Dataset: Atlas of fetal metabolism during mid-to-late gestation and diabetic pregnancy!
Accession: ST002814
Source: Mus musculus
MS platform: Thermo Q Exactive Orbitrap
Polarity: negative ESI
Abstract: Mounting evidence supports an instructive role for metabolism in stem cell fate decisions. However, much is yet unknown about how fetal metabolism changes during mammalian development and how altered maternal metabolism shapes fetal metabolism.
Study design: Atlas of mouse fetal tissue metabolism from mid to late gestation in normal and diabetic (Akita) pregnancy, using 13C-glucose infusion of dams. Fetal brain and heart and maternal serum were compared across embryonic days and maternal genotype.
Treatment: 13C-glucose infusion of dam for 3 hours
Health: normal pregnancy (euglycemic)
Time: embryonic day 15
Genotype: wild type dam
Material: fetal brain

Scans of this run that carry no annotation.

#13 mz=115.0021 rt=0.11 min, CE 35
m/z	intensità %
59.0125	4
68.9942	7
71.0123	100
71.0487	10
115.0022	13

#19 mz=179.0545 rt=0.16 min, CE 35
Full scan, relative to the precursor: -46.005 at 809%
m/z	intensità %
62.9987	50
87.0074	61
118.1155	58
161.0435	100
171.8874	57

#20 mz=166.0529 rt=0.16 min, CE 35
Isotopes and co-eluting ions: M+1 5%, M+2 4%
m/z	intensità %
68.9943	4
79.9558	34
80.9636	3
122.9658	2
166.0528	100

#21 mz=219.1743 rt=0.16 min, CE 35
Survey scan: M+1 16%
m/z	intensità %
219.0809	1
219.1043	1
219.1156	1
219.1388	1
219.1744	100
219.2208	1
219.2557	1

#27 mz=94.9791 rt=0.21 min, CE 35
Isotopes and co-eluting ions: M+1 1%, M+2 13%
m/z	intensità %
76.9685	100
94.9790	85

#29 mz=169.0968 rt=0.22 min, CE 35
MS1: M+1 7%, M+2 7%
m/z	intensità %
71.0123	8
81.9516	4
125.0953	4
165.8599	3
169.0968	100

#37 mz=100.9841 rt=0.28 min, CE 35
m/z	intensità %
56.9944	100
60.9916	60
99.0412	6

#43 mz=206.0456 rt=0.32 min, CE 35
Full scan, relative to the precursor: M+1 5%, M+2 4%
m/z	intensità %
79.9559	8
166.0529	100

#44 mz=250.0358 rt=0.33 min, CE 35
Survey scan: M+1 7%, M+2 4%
m/z	intensità %
166.0529	100

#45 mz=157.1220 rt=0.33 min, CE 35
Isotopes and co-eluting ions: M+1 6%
m/z	intensità %
50.0791	2
90.9698	15
113.0592	15
123.8291	3
157.1221	100

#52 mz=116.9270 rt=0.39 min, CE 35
m/z	intensità %
60.9917	100
64.9645	5
72.9682	39
73.0280	69
74.9926	7
99.9244	15
116.9268	87

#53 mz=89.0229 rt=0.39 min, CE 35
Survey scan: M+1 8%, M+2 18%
m/z	intensità %
73.0100	7
73.9601	4
87.0074	5
89.0230	100

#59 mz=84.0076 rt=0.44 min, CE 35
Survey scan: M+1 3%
m/z	intensità %
59.2711	87
61.4150	100

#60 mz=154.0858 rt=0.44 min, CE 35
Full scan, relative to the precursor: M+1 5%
m/z	intensità %
51.9415	8
112.8408	9
126.1485	10
127.0249	22
154.0859	100

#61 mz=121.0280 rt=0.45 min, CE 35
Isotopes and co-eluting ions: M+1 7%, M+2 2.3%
m/z	intensità %
56.9252	14
79.9559	27
80.0316	10
93.0332	17
94.9919	16
121.0282	100

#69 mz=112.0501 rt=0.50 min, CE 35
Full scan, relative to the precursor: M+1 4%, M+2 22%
m/z	intensità %
54.6753	3
63.8334	4
68.9943	27
72.1323	3
94.8428	4
112.0502	100

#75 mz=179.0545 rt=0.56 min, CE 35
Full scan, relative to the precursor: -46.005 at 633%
m/z	intensità %
73.5361	54
91.2425	77
106.3425	54
121.4107	51
137.6143	61
138.4247	58
161.0442	66
179.0549	100

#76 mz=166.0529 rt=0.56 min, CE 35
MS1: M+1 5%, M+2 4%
m/z	intensità %
68.9943	5
79.9558	34
80.9636	3
122.9658	1
166.0529	100

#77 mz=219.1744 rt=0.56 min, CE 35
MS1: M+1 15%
m/z	intensità %
219.0798	1
219.1387	1
219.1744	100
219.2198	1
219.2581	1

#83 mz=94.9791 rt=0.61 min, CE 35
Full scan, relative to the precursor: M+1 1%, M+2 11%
m/z	intensità %
76.9685	100
94.9791	84

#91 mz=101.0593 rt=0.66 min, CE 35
m/z	intensità %
57.0332	61
59.0125	100
59.0486	16
60.0077	78

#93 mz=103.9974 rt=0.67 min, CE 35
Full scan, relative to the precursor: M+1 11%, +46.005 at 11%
m/z	intensità %
54.5696	4
60.0076	100
78.1806	5

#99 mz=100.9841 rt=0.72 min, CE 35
m/z	intensità %
56.9943	100
60.9916	52
61.9869	4
99.0412	6

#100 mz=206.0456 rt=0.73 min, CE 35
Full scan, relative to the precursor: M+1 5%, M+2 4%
m/z	intensità %
79.9556	6
166.0529	100

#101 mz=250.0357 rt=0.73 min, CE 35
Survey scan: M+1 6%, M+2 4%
m/z	intensità %
166.0529	100

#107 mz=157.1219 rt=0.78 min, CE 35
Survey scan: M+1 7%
m/z	intensità %
75.0422	3
90.9698	17
111.8497	3
113.0593	12
157.1220	100

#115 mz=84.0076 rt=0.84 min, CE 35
m/z	intensità %
65.8809	90
67.4100	100

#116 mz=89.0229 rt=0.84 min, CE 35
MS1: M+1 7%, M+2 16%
m/z	intensità %
59.0124	5
73.0099	6
89.0229	100

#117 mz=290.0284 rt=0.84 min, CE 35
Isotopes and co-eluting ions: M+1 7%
m/z	intensità %
55.0863	7
79.9562	8
150.8975	8
166.0528	100

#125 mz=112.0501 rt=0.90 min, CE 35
m/z	intensità %
58.4646	4
67.9139	4
68.9943	30
76.5691	3
78.1570	3
88.5677	4
112.0502	100
